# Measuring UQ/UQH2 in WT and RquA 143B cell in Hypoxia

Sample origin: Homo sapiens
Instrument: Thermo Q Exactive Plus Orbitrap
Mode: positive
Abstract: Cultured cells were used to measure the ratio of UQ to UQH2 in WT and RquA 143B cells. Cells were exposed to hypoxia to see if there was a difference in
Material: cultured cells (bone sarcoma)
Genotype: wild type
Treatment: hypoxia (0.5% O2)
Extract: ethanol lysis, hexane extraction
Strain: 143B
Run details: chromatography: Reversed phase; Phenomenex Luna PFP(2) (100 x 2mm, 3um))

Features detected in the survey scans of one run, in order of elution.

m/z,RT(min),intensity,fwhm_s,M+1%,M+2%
740.560,4.70,5.9e4,3,57,-
633.493,4.70,4.5e4,1,-,-
760.207,4.70,4.2e4,1,-,-
969.743,4.70,4.0e4,3,73,51
921.750,4.70,3.5e4,4,-,-
618.620,4.70,9.6e4,6,-,-
840.726,4.70,6.4e4,2,-,-
740.569,4.70,5.9e4,1,57,-
716.659,4.70,4.1e4,1,-,-
827.717,4.70,6.2e4,1,-,-
846.630,4.70,4.9e4,3,-,-
637.549,4.71,9.4e4,2,-,-
839.704,4.71,6.2e4,1,-,-
674.611,4.71,4.2e4,1,-,-
678.548,4.71,4.0e4,2,-,-
785.578,4.71,1.3e5,16,-,-
601.619,4.71,9.2e4,2,-,-
633.486,4.71,6.7e4,1,-,-
847.651,4.71,4.6e4,4,-,-
729.531,4.71,4.4e4,7,-,-
677.554,4.71,1.0e5,2,-,-
638.550,4.71,7.7e4,2,58,-
658.646,4.71,6.7e4,2,-,-
764.521,4.71,5.3e4,3,-,-
805.593,4.71,5.0e4,2,-,-
807.576,4.71,4.7e4,1,-,-
826.717,4.71,1.3e5,3,-,-
672.624,4.71,1.3e5,6,50,-
842.665,4.71,1.4e5,3,61,-
654.618,4.71,1.1e5,2,-,-
750.629,4.71,8.5e4,3,-,-
791.637,4.71,8.3e4,3,-,-
819.596,4.71,4.8e4,6,-,-
730.569,4.71,4.8e4,3,-,-
803.632,4.71,4.0e4,3,-,-
703.573,4.72,1.5e5,3,62,-
666.642,4.72,1.5e5,2,55,-
692.556,4.72,1.4e5,4,46,-
722.615,4.72,1.1e5,1,-,-
605.602,4.72,9.5e4,2,-,-
817.659,4.72,8.9e4,3,-,-
705.597,4.72,7.8e4,3,-,-
673.625,4.72,5.9e4,2,-,-
760.874,4.72,3.8e4,21,-,-
626.623,4.72,1.6e5,3,48,-
766.563,4.72,1.3e5,8,72,-
863.645,4.72,1.1e5,1,-,-
755.568,4.72,1.1e5,6,-,-
684.568,4.72,9.1e4,3,-,-
866.667,4.72,4.9e4,3,56,-
685.548,4.72,4.4e4,1,-,-
889.686,4.72,4.2e4,4,-,-
606.550,4.72,3.5e4,2,-,-
864.656,4.72,1.1e5,6,46,-
694.613,4.72,8.2e4,3,54,-
659.508,4.72,5.3e4,3,44,-
818.589,4.72,7.9e4,3,-,-
832.588,4.72,7.6e4,7,64,-
686.554,4.72,5.1e4,2,34,-
671.608,4.72,4.4e4,2,-,-
830.558,4.72,3.4e4,2,-,-
740.560,4.73,5.5e4,1,-,-
635.441,4.73,5.2e4,1,-,-
807.590,4.73,5.0e4,5,-,-
891.702,4.73,3.9e4,9,-,-
890.679,4.73,3.7e4,4,-,-
644.587,4.73,9.8e4,3,-,-
658.513,4.73,6.0e4,1,-,-
638.624,4.73,4.2e4,1,-,-
688.627,4.73,9.2e4,3,-,-
659.664,4.74,4.7e4,1,-,-
677.454,4.74,3.9e4,1,-,-
660.653,4.74,3.7e4,3,-,-
805.589,4.74,3.7e4,2,-,-
625.475,4.74,4.5e4,3,33,-
689.630,4.74,4.7e4,3,-,-
722.513,4.74,4.3e4,3,-,-
651.545,4.74,4.0e4,3,-,-
651.552,4.75,4.2e4,1,-,-
824.667,4.75,7.0e4,3,-,-
659.651,4.75,3.7e4,2,-,-
874.789,4.75,3.7e4,12,52,-
699.547,4.76,1.2e5,2,59,17
658.665,4.76,8.6e4,3,-,-
627.491,4.76,8.0e4,3,-,-
705.603,4.76,4.5e4,1,-,-
695.553,4.76,4.3e4,3,-,-
828.660,4.76,3.5e4,4,55,-
863.681,4.77,1.1e5,2,-,-
606.632,4.77,5.9e4,3,-,-
667.477,4.77,3.9e4,1,-,-
674.631,4.77,7.2e4,5,46,-
639.593,4.77,5.5e4,2,-,-
628.497,4.77,4.0e4,2,-,-
833.580,4.77,6.5e4,6,-,-
730.675,4.77,4.2e4,3,-,-
802.624,4.77,3.8e4,1,-,-
704.655,4.77,7.9e4,2,-,-
834.230,4.78,4.3e4,2,-,-
693.558,4.78,3.3e4,3,-,-
